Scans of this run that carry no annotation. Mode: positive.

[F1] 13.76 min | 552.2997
strong (>30%): 550.629
medium (5-30%): 552.302 550.497 550.412 535.198 458.342 209.131 147.125 140.144
weak (<5%): 503.541

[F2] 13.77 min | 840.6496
strong (>30%): 297.097 279.087
medium (5-30%): 840.642 837.561 785.591 733.490 673.471 565.278 235.097 207.102

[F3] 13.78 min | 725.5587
strong (>30%): 725.554 487.302
medium (5-30%): 723.518 722.586 722.480 721.478 686.446 489.300 488.305 241.077

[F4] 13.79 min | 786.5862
strong (>30%): 297.099 279.087
medium (5-30%): 786.585 784.569 729.522 677.425 353.158 280.091 251.091 233.081

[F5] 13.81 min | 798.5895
strong (>30%): 798.584
medium (5-30%): 795.634 794.499 688.459 687.450 686.459 574.332 462.220
weak (<5%): 796.597 556.315

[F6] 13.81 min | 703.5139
strong (>30%): 703.512 592.393
medium (5-30%): 701.582 701.539 701.498 700.582 596.504 591.388 479.264 234.198

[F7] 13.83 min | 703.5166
strong (>30%): 703.511 591.387
medium (5-30%): 592.389 479.261
weak (<5%): 701.528 700.556 659.471 461.255 367.127 207.065

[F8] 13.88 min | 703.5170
strong (>30%): 703.511
medium (5-30%): 592.390 591.385 479.261
weak (<5%): 701.539 593.394 535.324 480.265 461.252 367.139

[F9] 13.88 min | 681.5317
strong (>30%): 681.526
medium (5-30%): 678.462 439.260 327.146 309.132 253.071 207.063 196.110 181.050 163.073

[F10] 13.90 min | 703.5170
strong (>30%): 703.512
medium (5-30%): 592.388 591.387 479.262
weak (<5%): 701.532 700.595 593.391 517.312 480.266 461.251

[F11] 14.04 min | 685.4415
strong (>30%): 685.437
weak (<5%): 390.242

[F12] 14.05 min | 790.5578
strong (>30%): 128.106
medium (5-30%): 685.439 664.457 663.454 495.266 130.159 129.109 128.141 124.087 122.095

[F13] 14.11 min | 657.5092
strong (>30%): 657.507
medium (5-30%): 655.673 655.359 655.319 577.337 544.523 495.258 446.322 304.147 169.083

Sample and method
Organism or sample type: Cyanobacteria
Mass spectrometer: maXis
Preparation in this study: Crude extracts of field-collected cyanobacteria analysed by LC-MS/MS on a Bruker maXis instrument.
Method: maXis LC-MS/MS
Material: field-collected marine cyanobacteria crude extract
Dataset: Marine Cyanobacteria of Panamanian and Red Sea Origin
